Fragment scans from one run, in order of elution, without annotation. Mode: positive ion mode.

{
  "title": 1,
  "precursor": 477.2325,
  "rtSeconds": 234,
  "mzs": [95.017, 133.084, 169.103, 174.991, 177.110, 188.080, 192.070, 200.128, 204.008, 225.023, 228.026, 228.098, 229.863, 271.001, 278.998, 280.129, 282.062, 294.003, 310.798, 349.080, 371.977, 383.985, 400.158, 402.199, 415.255, 416.276, 457.269, 477.231],
  "intensities": [53, 66, 58, 43, 54, 49, 48, 43, 43, 47, 52, 43, 49, 54, 49, 57, 54, 48, 56, 61, 47, 43, 58, 49, 101, 47, 52, 999]
}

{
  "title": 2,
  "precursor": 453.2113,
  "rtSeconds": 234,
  "mzs": [100.988, 110.072, 141.103, 147.078, 155.074, 192.886, 196.060, 200.987, 202.025, 209.907, 214.891, 217.035, 217.071, 223.096, 260.096, 281.139, 318.115, 334.166, 335.091, 342.397, 356.914, 360.241, 379.117, 393.277, 394.302, 400.911, 423.178, 453.212],
  "intensities": [62, 66, 50, 51, 51, 46, 39, 48, 68, 43, 43, 48, 42, 46, 61, 57, 57, 51, 73, 64, 44, 48, 58, 47, 42, 44, 47, 999]
}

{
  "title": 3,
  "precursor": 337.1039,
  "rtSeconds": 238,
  "mzs": [82.066, 84.046, 85.944, 91.053, 100.991, 115.075, 118.978, 122.977, 125.988, 133.104, 140.070, 149.010, 154.909, 176.930, 206.057, 216.131, 231.048, 246.012, 247.001, 255.063, 267.059, 276.986, 285.008, 295.008, 309.095, 316.989, 331.109, 337.104],
  "intensities": [62, 92, 73, 66, 59, 95, 79, 77, 75, 70, 75, 53, 92, 132, 59, 77, 53, 51, 123, 51, 75, 70, 110, 134, 62, 101, 68, 999]
}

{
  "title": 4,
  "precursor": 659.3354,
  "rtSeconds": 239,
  "mzs": [139.056, 172.064, 184.059, 188.992, 201.140, 207.040, 226.082, 238.084, 243.090, 266.075, 278.078, 283.104, 301.112, 335.096, 352.131, 387.170, 398.150, 399.201, 415.147, 415.165, 487.996, 510.230, 511.216, 512.217, 528.241, 558.299, 641.313, 659.339],
  "intensities": [79, 79, 79, 97, 89, 78, 327, 138, 87, 83, 79, 102, 81, 212, 102, 93, 221, 78, 110, 142, 76, 83, 76, 76, 195, 117, 221, 999]
}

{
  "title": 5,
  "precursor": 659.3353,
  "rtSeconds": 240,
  "mzs": [168.954, 183.114, 200.142, 226.081, 227.081, 240.136, 286.120, 301.111, 309.044, 314.105, 319.136, 335.869, 349.860, 353.102, 363.121, 398.231, 402.857, 415.159, 417.126, 438.201, 439.205, 445.894, 521.262, 528.238, 585.274, 603.176, 642.318, 659.339],
  "intensities": [153, 185, 212, 208, 263, 228, 208, 161, 157, 150, 193, 150, 145, 244, 185, 181, 208, 232, 244, 232, 248, 142, 220, 216, 142, 165, 142, 999]
}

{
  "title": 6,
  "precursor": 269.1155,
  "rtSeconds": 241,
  "mzs": [88.969, 108.907, 120.082, 121.000, 123.047, 126.044, 137.006, 138.137, 145.017, 147.054, 162.089, 163.027, 166.089, 177.007, 184.887, 189.043, 192.954, 197.081, 198.958, 209.097, 212.085, 222.134, 225.087, 233.073, 251.087, 262.976, 264.067, 269.113],
  "intensities": [64, 62, 261, 89, 78, 67, 71, 78, 64, 82, 122, 140, 302, 83, 62, 101, 64, 115, 64, 101, 177, 112, 167, 69, 64, 115, 89, 999]
}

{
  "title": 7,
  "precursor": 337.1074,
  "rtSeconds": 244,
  "mzs": [119.893, 132.956, 147.000, 170.059, 173.078, 174.132, 175.029, 185.107, 186.930, 193.016, 200.093, 231.068, 235.075, 244.004, 247.043, 275.148, 280.145, 288.073, 299.299, 300.924, 310.043, 313.205, 318.109, 319.284, 328.089, 331.219, 335.136, 337.104],
  "intensities": [168, 103, 121, 146, 142, 95, 121, 103, 125, 129, 168, 181, 125, 190, 194, 121, 108, 77, 159, 194, 82, 116, 164, 125, 129, 151, 138, 999]
}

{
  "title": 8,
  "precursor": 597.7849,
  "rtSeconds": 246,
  "mzs": [84.083, 102.050, 118.083, 121.089, 129.101, 141.102, 169.059, 175.108, 187.075, 209.093, 289.149, 331.117, 331.165, 388.149, 400.194, 505.223, 506.239, 539.248, 539.747, 549.482, 557.903, 565.553, 577.257, 578.271, 580.871, 589.294, 594.285, 597.784],
  "intensities": [156, 181, 313, 205, 423, 245, 169, 395, 202, 368, 420, 205, 242, 215, 165, 389, 193, 230, 215, 159, 172, 245, 484, 172, 193, 303, 184, 999]
}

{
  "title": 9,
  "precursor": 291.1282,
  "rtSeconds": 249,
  "mzs": [98.983, 119.052, 126.046, 133.088, 149.017, 161.057, 174.049, 174.082, 180.005, 184.982, 189.044, 194.090, 198.022, 207.053, 216.075, 225.093, 229.190, 234.050, 246.978, 247.039, 247.101, 263.079, 269.013, 269.119, 278.128, 280.056, 289.273, 291.129],
  "intensities": [50, 32, 38, 30, 45, 35, 38, 38, 40, 45, 50, 36, 28, 64, 46, 135, 35, 36, 32, 52, 33, 36, 39, 39, 47, 63, 32, 999]
}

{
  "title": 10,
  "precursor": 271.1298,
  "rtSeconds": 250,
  "mzs": [86.097, 145.020, 149.011, 158.956, 161.066, 174.083, 183.075, 183.112, 189.046, 197.074, 198.075, 198.947, 205.092, 206.043, 206.957, 207.052, 227.102, 229.050, 229.222, 233.067, 234.080, 246.050, 247.097, 249.115, 251.078, 259.094, 262.293, 271.130],
  "intensities": [22, 39, 23, 23, 116, 28, 40, 27, 62, 53, 23, 25, 57, 60, 26, 103, 66, 24, 25, 85, 31, 23, 29, 25, 115, 29, 31, 999]
}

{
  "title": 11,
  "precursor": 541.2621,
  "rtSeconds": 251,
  "mzs": [83.052, 89.062, 133.089, 155.073, 195.122, 211.018, 250.088, 268.991, 319.136, 367.019, 412.007, 451.488, 460.487, 480.308, 481.270, 488.464, 497.421, 498.495, 507.501, 509.994, 511.846, 512.018, 517.548, 519.251, 534.539, 538.758, 539.268, 541.263],
  "intensities": [39, 72, 42, 38, 54, 35, 40, 38, 37, 35, 45, 46, 35, 37, 37, 38, 54, 265, 364, 41, 42, 39, 54, 46, 42, 45, 256, 999]
}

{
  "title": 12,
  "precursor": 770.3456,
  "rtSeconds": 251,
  "mzs": [84.082, 102.056, 129.102, 130.104, 169.059, 175.108, 182.100, 184.108, 187.107, 244.132, 289.152, 333.390, 348.135, 381.189, 410.379, 418.191, 444.031, 464.956, 484.074, 489.369, 505.233, 519.462, 525.034, 583.066, 593.135, 612.266, 633.706, 676.314],
  "intensities": [319, 437, 747, 336, 445, 991, 311, 369, 479, 361, 999, 428, 302, 420, 344, 479, 319, 361, 327, 386, 596, 369, 336, 344, 369, 327, 319, 403]
}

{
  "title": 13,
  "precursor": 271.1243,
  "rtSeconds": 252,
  "mzs": [97.026, 123.082, 123.115, 128.073, 130.054, 132.971, 153.008, 161.007, 162.976, 168.976, 169.101, 170.036, 176.975, 197.058, 197.086, 205.095, 210.185, 211.134, 216.036, 217.084, 219.061, 220.026, 227.104, 229.001, 249.062, 260.084, 269.086, 271.127],
  "intensities": [71, 56, 86, 63, 78, 76, 86, 82, 93, 63, 76, 91, 196, 71, 93, 71, 69, 69, 104, 119, 78, 65, 73, 60, 58, 60, 69, 999]
}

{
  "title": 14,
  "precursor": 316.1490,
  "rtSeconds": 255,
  "mzs": [89.059, 149.060, 153.052, 154.942, 155.073, 181.085, 187.010, 189.992, 195.017, 196.094, 203.061, 222.016, 231.994, 232.061, 239.097, 243.133, 247.992, 248.170, 255.088, 262.956, 264.101, 270.112, 273.065, 295.991, 299.120, 301.137, 314.144, 316.149],
  "intensities": [55, 356, 47, 75, 45, 51, 41, 48, 59, 48, 64, 55, 52, 60, 45, 45, 64, 45, 54, 45, 50, 70, 43, 42, 65, 43, 298, 999]
}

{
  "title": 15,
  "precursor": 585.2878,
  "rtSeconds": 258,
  "mzs": [202.884, 213.102, 215.140, 232.998, 233.029, 245.033, 311.260, 341.975, 382.928, 384.117, 385.434, 387.226, 390.927, 393.212, 405.497, 411.219, 455.957, 459.102, 459.213, 465.077, 475.052, 487.446, 525.295, 526.298, 528.301, 582.569, 583.295, 585.283],
  "intensities": [60, 89, 79, 74, 60, 77, 62, 84, 60, 72, 64, 67, 74, 102, 59, 69, 70, 59, 64, 72, 67, 96, 142, 97, 67, 74, 999, 587]
}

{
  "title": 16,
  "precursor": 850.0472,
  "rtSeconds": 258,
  "mzs": [119.050, 122.978, 164.958, 212.916, 213.977, 227.926, 245.936, 247.931, 280.004, 288.011, 291.013, 297.933, 299.935, 344.989, 391.143, 431.965, 440.732, 440.805, 451.948, 495.202, 565.992, 676.009, 794.038, 807.898, 808.000, 809.009, 810.020, 850.037],
  "intensities": [40, 44, 59, 48, 58, 112, 118, 40, 46, 43, 40, 43, 50, 46, 46, 50, 50, 41, 82, 51, 46, 48, 47, 51, 999, 217, 72, 51]
}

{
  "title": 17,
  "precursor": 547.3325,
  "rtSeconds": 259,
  "mzs": [87.050, 89.061, 90.065, 133.086, 177.116, 221.142, 239.157, 240.153, 265.179, 291.125, 298.891, 308.988, 330.090, 336.903, 337.907, 340.925, 379.033, 381.795, 397.656, 403.115, 434.027, 448.546, 507.160, 527.004, 527.486, 544.309, 545.791, 547.328],
  "intensities": [143, 999, 100, 867, 355, 263, 120, 103, 103, 109, 109, 135, 229, 117, 166, 115, 112, 135, 132, 137, 109, 115, 157, 195, 106, 112, 106, 501]
}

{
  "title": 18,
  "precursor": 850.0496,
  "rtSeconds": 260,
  "mzs": [120.079, 130.992, 136.079, 194.000, 227.931, 248.918, 297.931, 299.928, 342.841, 353.131, 401.058, 431.978, 528.299, 562.783, 583.972, 599.188, 665.512, 675.978, 696.051, 696.995, 699.044, 751.830, 808.004, 809.027, 814.020, 847.252, 847.454, 850.039],
  "intensities": [46, 52, 56, 93, 70, 87, 47, 66, 48, 55, 56, 50, 48, 50, 51, 48, 59, 183, 50, 61, 55, 56, 999, 137, 52, 62, 69, 47]
}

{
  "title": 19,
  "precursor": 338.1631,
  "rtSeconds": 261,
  "mzs": [83.087, 89.059, 99.041, 111.047, 133.091, 161.007, 165.026, 166.090, 183.026, 185.062, 186.913, 197.080, 217.105, 221.073, 225.065, 251.044, 253.012, 256.072, 260.116, 263.088, 287.143, 296.203, 300.990, 314.146, 335.658, 336.156, 336.657, 338.162],
  "intensities": [10, 34, 10, 12, 12, 20, 13, 14, 14, 10, 10, 11, 11, 13, 12, 11, 11, 11, 12, 11, 18, 11, 13, 20, 12, 123, 25, 999]
}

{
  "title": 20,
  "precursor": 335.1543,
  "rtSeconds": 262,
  "mzs": [89.059, 113.995, 125.058, 133.088, 143.035, 145.018, 161.062, 171.026, 186.089, 189.036, 204.086, 207.057, 216.086, 217.027, 226.090, 233.073, 238.101, 240.232, 251.080, 255.065, 260.112, 277.099, 291.124, 305.152, 313.140, 327.148, 327.671, 335.154],
  "intensities": [16, 14, 16, 36, 15, 62, 48, 15, 20, 74, 15, 45, 19, 28, 17, 50, 16, 15, 17, 14, 39, 24, 15, 22, 88, 15, 26, 999]
}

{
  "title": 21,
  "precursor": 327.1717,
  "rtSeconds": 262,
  "mzs": [87.046, 89.059, 99.045, 129.954, 133.089, 149.012, 164.062, 167.046, 173.076, 177.114, 181.060, 200.049, 207.003, 210.975, 214.033, 230.056, 232.013, 259.055, 261.135, 263.149, 271.977, 277.060, 281.131, 286.050, 303.140, 317.047, 320.126, 325.088],
  "intensities": [760, 999, 450, 260, 682, 317, 352, 302, 310, 260, 260, 352, 310, 267, 274, 274, 317, 401, 302, 281, 317, 429, 302, 295, 366, 289, 295, 295]
}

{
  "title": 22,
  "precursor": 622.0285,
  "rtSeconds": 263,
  "mzs": [185.948, 227.927, 228.912, 245.935, 246.921, 247.931, 250.915, 254.926, 265.943, 267.938, 269.931, 287.949, 288.936, 289.946, 290.927, 290.950, 329.955, 331.954, 332.940, 351.960, 353.951, 393.968, 455.992, 477.981, 540.003, 541.008, 558.020, 622.030],
  "intensities": [13, 17, 17, 17, 18, 16, 14, 17, 14, 18, 15, 18, 15, 15, 20, 14, 21, 33, 18, 15, 18, 53, 21, 47, 113, 17, 24, 999]
}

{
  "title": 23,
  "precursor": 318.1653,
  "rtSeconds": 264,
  "mzs": [89.063, 109.063, 112.049, 116.081, 120.047, 149.063, 158.995, 163.032, 172.956, 193.039, 197.043, 197.885, 207.054, 220.123, 226.936, 234.898, 238.016, 244.987, 275.018, 277.093, 292.116, 293.135, 296.896, 311.918, 315.153, 316.158, 316.663, 318.165],
  "intensities": [33, 18, 19, 15, 19, 17, 15, 21, 17, 19, 19, 16, 15, 22, 14, 17, 18, 16, 18, 18, 19, 17, 15, 16, 19, 86, 27, 999]
}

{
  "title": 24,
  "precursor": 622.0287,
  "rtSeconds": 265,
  "mzs": [226.980, 227.928, 228.914, 229.924, 243.939, 245.937, 267.940, 269.937, 290.008, 290.928, 309.950, 311.947, 329.963, 331.953, 349.966, 351.961, 353.946, 373.957, 393.971, 413.980, 455.989, 475.990, 477.988, 478.981, 540.004, 541.007, 558.019, 622.032],
  "intensities": [13, 34, 11, 28, 14, 31, 22, 19, 16, 22, 17, 17, 16, 17, 13, 31, 12, 11, 32, 20, 15, 25, 16, 11, 106, 16, 27, 999]
}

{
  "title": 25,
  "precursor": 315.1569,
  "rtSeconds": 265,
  "mzs": [89.061, 111.047, 145.019, 149.059, 162.055, 163.029, 166.091, 177.079, 181.017, 181.037, 218.082, 221.144, 227.015, 232.007, 232.134, 233.058, 235.130, 240.112, 241.099, 243.035, 251.077, 258.091, 262.972, 270.015, 274.950, 277.100, 293.149, 315.157],
  "intensities": [136, 101, 127, 173, 68, 66, 96, 99, 81, 70, 75, 81, 75, 107, 112, 88, 70, 72, 74, 70, 79, 85, 72, 74, 81, 144, 116, 999]
}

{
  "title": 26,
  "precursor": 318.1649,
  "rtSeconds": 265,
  "mzs": [81.072, 136.929, 137.084, 144.079, 151.077, 161.130, 181.019, 184.050, 188.069, 192.069, 197.111, 199.072, 226.076, 228.911, 237.111, 240.095, 244.983, 246.988, 255.118, 262.992, 270.940, 278.093, 283.103, 301.122, 302.106, 316.101, 316.159, 318.166],
  "intensities": [90, 77, 75, 79, 75, 85, 85, 136, 116, 101, 81, 85, 147, 103, 83, 123, 92, 79, 145, 77, 92, 79, 302, 425, 199, 81, 114, 999]
}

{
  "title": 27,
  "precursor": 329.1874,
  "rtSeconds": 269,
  "mzs": [80.051, 89.061, 113.041, 123.081, 124.081, 131.000, 133.087, 144.079, 149.058, 155.101, 164.106, 166.090, 167.092, 173.079, 175.101, 177.113, 188.103, 193.047, 199.131, 210.117, 221.136, 225.109, 232.131, 240.160, 257.086, 269.983, 283.182, 287.126],
  "intensities": [43, 999, 40, 46, 49, 43, 713, 582, 45, 46, 45, 444, 73, 80, 67, 467, 266, 66, 69, 191, 93, 45, 39, 47, 44, 41, 61, 43]
}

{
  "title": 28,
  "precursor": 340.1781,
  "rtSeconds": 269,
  "mzs": [89.060, 90.066, 122.066, 133.089, 134.092, 144.003, 144.075, 181.040, 187.096, 197.103, 217.108, 241.119, 250.126, 258.026, 266.048, 288.147, 295.145, 299.063, 337.174, 337.668, 338.136, 338.172, 338.672, 340.179],
  "intensities": [22, 8, 14, 17, 9, 6, 10, 6, 6, 8, 8, 7, 7, 7, 5, 5, 5, 7, 5, 17, 5, 45, 13, 999]
}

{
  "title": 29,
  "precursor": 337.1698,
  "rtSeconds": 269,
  "mzs": [87.044, 89.061, 133.084, 144.076, 145.018, 152.059, 161.066, 166.092, 174.074, 177.109, 183.079, 188.100, 189.043, 205.091, 207.054, 218.101, 233.073, 240.115, 251.082, 261.137, 262.126, 277.099, 293.143, 315.155, 315.660, 329.187, 335.156, 337.170],
  "intensities": [32, 111, 51, 22, 27, 14, 16, 26, 24, 13, 23, 39, 45, 26, 22, 16, 70, 29, 27, 15, 24, 49, 15, 76, 19, 23, 14, 999]
}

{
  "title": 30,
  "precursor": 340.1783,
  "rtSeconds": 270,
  "mzs": [84.042, 89.062, 90.063, 122.067, 123.120, 125.063, 134.089, 146.060, 154.090, 155.089, 166.091, 166.940, 176.105, 179.039, 193.008, 207.057, 214.074, 216.117, 234.093, 237.027, 250.148, 267.057, 277.021, 294.122, 295.967, 299.106, 338.678, 340.179],
  "intensities": [21, 40, 34, 21, 18, 25, 22, 32, 25, 17, 19, 17, 22, 21, 17, 21, 20, 18, 18, 17, 21, 21, 18, 29, 22, 19, 19, 999]
}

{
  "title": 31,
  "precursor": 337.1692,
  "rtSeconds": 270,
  "mzs": [87.046, 89.058, 103.022, 122.066, 133.085, 145.018, 175.027, 177.112, 184.994, 189.042, 210.982, 227.106, 236.982, 249.114, 262.084, 262.897, 264.064, 265.084, 265.167, 293.143, 295.154, 295.807, 315.157, 318.706, 318.908, 335.153, 335.652, 337.170],
  "intensities": [79, 36, 40, 36, 106, 73, 35, 103, 44, 71, 36, 39, 40, 39, 34, 34, 35, 34, 57, 66, 34, 37, 45, 49, 34, 117, 57, 999]
}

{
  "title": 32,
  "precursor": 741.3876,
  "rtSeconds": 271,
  "mzs": [89.061, 720.406, 721.413, 737.435, 738.443, 741.387],
  "intensities": [5, 7, 11, 15, 14, 999]
}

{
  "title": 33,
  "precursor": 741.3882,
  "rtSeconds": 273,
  "mzs": [87.046, 89.061, 133.085, 177.112, 679.413, 720.410, 721.414, 737.438, 738.438, 739.465, 741.388],
  "intensities": [6, 14, 10, 14, 11, 9, 10, 15, 14, 5, 999]
}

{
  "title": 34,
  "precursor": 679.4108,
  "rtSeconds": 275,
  "mzs": [87.044, 89.061, 90.064, 131.070, 133.086, 134.092, 175.097, 177.114, 221.138, 222.145, 265.165, 309.191, 327.203, 353.215, 371.230, 397.241, 441.272, 459.282, 591.351, 635.387, 636.385, 679.409],
  "intensities": [135, 692, 58, 48, 999, 58, 97, 514, 114, 56, 92, 103, 32, 53, 55, 39, 40, 31, 33, 34, 45, 629]
}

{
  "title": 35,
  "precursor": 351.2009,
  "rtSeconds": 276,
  "mzs": [89.060, 90.063, 133.086, 144.076, 155.100, 159.085, 160.951, 166.089, 173.081, 174.995, 177.111, 178.117, 185.111, 188.106, 195.119, 199.092, 199.129, 210.117, 218.866, 239.146, 249.110, 263.077, 279.071, 307.049, 331.172, 339.208, 349.199, 351.196],
  "intensities": [999, 141, 611, 565, 192, 76, 80, 234, 76, 107, 204, 146, 103, 194, 124, 107, 175, 244, 91, 114, 84, 72, 76, 101, 97, 89, 124, 209]
}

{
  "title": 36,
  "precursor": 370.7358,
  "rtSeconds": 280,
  "mzs": [80.057, 87.045, 89.061, 90.065, 102.067, 107.073, 111.077, 124.083, 129.056, 133.088, 144.077, 146.094, 151.097, 155.099, 164.104, 166.092, 177.115, 188.105, 189.105, 199.129, 210.118, 221.139, 243.150, 256.971, 265.162, 287.173, 296.992, 340.207],
  "intensities": [40, 102, 999, 62, 57, 45, 34, 42, 41, 894, 322, 103, 40, 183, 79, 135, 434, 138, 38, 88, 53, 190, 88, 35, 41, 38, 34, 36]
}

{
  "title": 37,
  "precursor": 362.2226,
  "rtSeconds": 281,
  "mzs": [80.054, 89.061, 102.068, 124.087, 133.086, 146.095, 155.099, 177.115, 185.107, 198.078, 199.090, 199.121, 200.096, 213.102, 221.135, 227.118, 241.095, 255.112, 256.116, 273.123, 274.127, 283.107, 284.107, 301.118, 333.146, 334.148, 343.132, 344.129],
  "intensities": [194, 926, 662, 157, 999, 202, 304, 784, 127, 226, 226, 264, 353, 195, 129, 488, 239, 160, 175, 881, 221, 434, 194, 585, 637, 139, 130, 152]
}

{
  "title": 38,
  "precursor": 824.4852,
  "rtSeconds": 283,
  "mzs": [87.046, 89.061, 99.043, 111.046, 125.059, 133.086, 134.089, 135.088, 155.070, 173.083, 175.098, 177.113, 199.101, 217.107, 221.140, 232.133, 239.145, 243.122, 261.132, 482.285, 525.289, 763.443, 807.458, 808.472, 809.464, 820.865, 821.375, 824.484],
  "intensities": [85, 338, 63, 46, 64, 252, 26, 21, 59, 23, 30, 86, 62, 22, 36, 23, 25, 50, 37, 23, 41, 39, 402, 182, 43, 51, 27, 999]
}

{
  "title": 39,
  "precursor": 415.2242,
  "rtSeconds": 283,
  "mzs": [87.044, 89.061, 99.043, 111.044, 122.064, 129.055, 133.088, 144.079, 164.077, 175.099, 177.113, 188.106, 208.102, 230.116, 252.129, 261.132, 263.151, 274.143, 296.152, 303.140, 305.156, 331.173, 347.170, 349.186, 375.197, 391.193, 393.212, 404.232],
  "intensities": [281, 999, 98, 175, 50, 127, 690, 105, 53, 60, 206, 94, 120, 140, 100, 89, 70, 107, 71, 67, 119, 61, 90, 135, 109, 67, 147, 85]
}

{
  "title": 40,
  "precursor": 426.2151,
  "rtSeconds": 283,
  "mzs": [83.049, 87.043, 89.061, 111.049, 133.088, 134.090, 166.092, 177.115, 189.041, 208.051, 210.114, 230.114, 259.122, 261.135, 274.137, 296.155, 304.137, 318.660, 331.167, 349.183, 375.196, 395.234, 401.703, 415.223, 423.210, 423.707, 424.210, 426.214],
  "intensities": [15, 30, 119, 11, 84, 17, 25, 45, 31, 11, 14, 29, 14, 22, 36, 33, 12, 15, 13, 32, 17, 24, 12, 36, 29, 82, 54, 999]
}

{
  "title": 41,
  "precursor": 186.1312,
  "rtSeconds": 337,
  "mzs": [75.026, 77.007, 79.023, 84.962, 85.069, 93.037, 97.992, 99.062, 105.072, 116.061, 124.994, 125.075, 125.100, 127.094, 129.071, 133.065, 135.086, 141.013, 145.104, 161.099, 163.117, 164.119, 165.063, 167.143, 168.143, 181.127, 183.135, 186.131],
  "intensities": [254, 94, 109, 83, 54, 129, 58, 66, 54, 58, 58, 54, 55, 427, 68, 58, 66, 71, 387, 52, 999, 184, 65, 61, 85, 270, 71, 320]
}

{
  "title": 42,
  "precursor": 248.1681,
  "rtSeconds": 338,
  "mzs": [82.075, 83.086, 93.067, 97.064, 99.078, 107.083, 111.081, 125.092, 134.102, 135.120, 136.123, 153.127, 154.137, 160.990, 165.022, 171.137, 175.151, 180.068, 205.016, 218.985, 221.052, 229.175, 231.090, 231.140, 232.145, 239.061, 241.109, 248.170],
  "intensities": [43, 78, 41, 74, 44, 60, 50, 36, 38, 319, 53, 305, 37, 35, 35, 158, 37, 36, 50, 46, 125, 51, 36, 999, 300, 64, 43, 240]
}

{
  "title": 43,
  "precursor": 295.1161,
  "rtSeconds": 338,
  "mzs": [95.085, 123.080, 128.058, 166.946, 173.060, 193.021, 196.123, 199.062, 201.124, 203.037, 205.046, 208.948, 220.918, 221.054, 222.041, 239.060, 240.062, 245.070, 246.988, 252.972, 255.116, 257.152, 258.984, 260.283, 263.083, 263.237, 277.129, 295.117],
  "intensities": [138, 90, 97, 114, 190, 145, 142, 124, 93, 650, 138, 166, 118, 194, 107, 474, 107, 111, 149, 221, 107, 111, 190, 90, 166, 118, 131, 999]
}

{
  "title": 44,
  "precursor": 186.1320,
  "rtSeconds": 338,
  "mzs": [75.027, 78.004, 89.043, 91.053, 93.039, 99.062, 105.935, 107.049, 109.058, 115.055, 123.076, 123.120, 127.096, 128.049, 128.097, 128.951, 139.053, 141.987, 145.105, 155.054, 163.116, 164.064, 164.116, 165.118, 167.140, 181.128, 182.121, 186.128],
  "intensities": [155, 37, 155, 37, 46, 129, 38, 36, 49, 39, 41, 71, 362, 43, 33, 59, 50, 51, 246, 47, 999, 35, 107, 52, 58, 334, 52, 126]
}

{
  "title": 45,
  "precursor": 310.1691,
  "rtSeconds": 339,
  "mzs": [80.954, 99.043, 120.011, 131.093, 138.023, 139.026, 148.045, 153.025, 180.032, 182.951, 193.086, 198.015, 198.045, 200.038, 203.075, 204.038, 218.870, 222.114, 227.042, 229.998, 252.013, 263.143, 272.938, 281.074, 286.068, 294.070, 308.212, 310.171],
  "intensities": [61, 42, 67, 40, 999, 83, 45, 42, 92, 50, 78, 40, 816, 52, 38, 49, 39, 61, 49, 59, 40, 49, 48, 59, 40, 46, 52, 615]
}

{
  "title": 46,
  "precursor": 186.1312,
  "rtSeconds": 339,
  "mzs": [75.028, 93.040, 95.019, 107.054, 107.085, 108.943, 116.971, 117.982, 123.119, 124.043, 125.032, 127.095, 128.052, 129.070, 129.088, 135.009, 137.057, 145.107, 150.089, 155.058, 163.116, 164.118, 165.111, 167.145, 168.120, 175.081, 181.130, 186.129],
  "intensities": [111, 41, 40, 84, 34, 38, 64, 37, 36, 35, 40, 209, 41, 48, 38, 32, 40, 207, 48, 42, 999, 78, 58, 109, 32, 38, 277, 118]
}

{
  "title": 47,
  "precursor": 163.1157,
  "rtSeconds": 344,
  "mzs": [86.005, 111.041, 116.969, 117.055, 128.985, 132.964, 137.056, 139.979, 149.066, 152.069, 160.902, 163.113],
  "intensities": [633, 535, 520, 760, 478, 492, 859, 647, 999, 633, 253, 549]
}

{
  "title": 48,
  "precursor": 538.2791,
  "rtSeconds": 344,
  "mzs": [89.062, 95.053, 102.066, 124.083, 133.086, 145.014, 146.095, 148.004, 199.125, 253.156, 265.064, 297.161, 299.099, 315.130, 327.210, 370.175, 389.171, 395.252, 413.271, 464.278, 481.742, 484.253, 498.497, 502.255, 507.496, 520.268, 536.259, 538.279],
  "intensities": [916, 175, 159, 135, 481, 190, 147, 567, 242, 147, 150, 150, 141, 162, 162, 138, 172, 138, 457, 193, 153, 322, 248, 674, 355, 600, 141, 999]
}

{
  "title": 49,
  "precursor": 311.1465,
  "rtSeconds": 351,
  "mzs": [81.072, 111.082, 125.061, 138.047, 143.074, 162.136, 171.123, 177.090, 188.071, 195.071, 207.077, 210.114, 211.085, 213.069, 214.037, 215.115, 217.072, 226.106, 240.084, 253.148, 261.040, 263.062, 272.881, 277.875, 300.676, 301.153, 309.135, 311.147],
  "intensities": [136, 120, 113, 146, 120, 120, 123, 139, 159, 116, 149, 133, 186, 123, 126, 123, 166, 120, 279, 173, 120, 123, 143, 156, 149, 133, 259, 999]
}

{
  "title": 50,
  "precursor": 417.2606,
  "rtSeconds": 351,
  "mzs": [97.068, 108.053, 134.993, 149.128, 193.035, 204.060, 265.069, 273.141, 279.104, 302.141, 307.181, 311.105, 327.215, 343.141, 346.677, 354.100, 356.020, 359.232, 359.264, 360.271, 372.250, 373.137, 373.236, 378.059, 378.135, 415.197, 415.243, 417.261],
  "intensities": [177, 141, 145, 141, 141, 129, 133, 169, 149, 141, 153, 145, 125, 133, 173, 153, 133, 165, 153, 157, 173, 153, 181, 125, 197, 145, 149, 999]
}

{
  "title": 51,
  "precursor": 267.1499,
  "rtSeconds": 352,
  "mzs": [95.087, 97.067, 123.089, 150.008, 177.007, 180.996, 181.032, 189.167, 191.106, 192.085, 201.126, 221.849, 222.148, 235.111, 239.149, 241.003, 249.138],
  "intensities": [500, 306, 371, 661, 999, 484, 725, 806, 387, 661, 435, 322, 596, 403, 193, 677, 371]
}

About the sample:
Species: Mus musculus
Acquired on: maXis 4G
Preparation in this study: Plasma extracted with 100% methanol, lyophilized, resuspended in 50:50 methanol:water; undiluted and 10x dilution injected; LC-MS/MS on maXis 4G qTOF.
Setting: specific-pathogen-free
Extract: methanol
Dose: undiluted
Material: peripheral blood plasma
Title: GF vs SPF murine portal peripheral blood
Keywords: blood, mouse, bile acids, portal, peripheral, SPF
Accession: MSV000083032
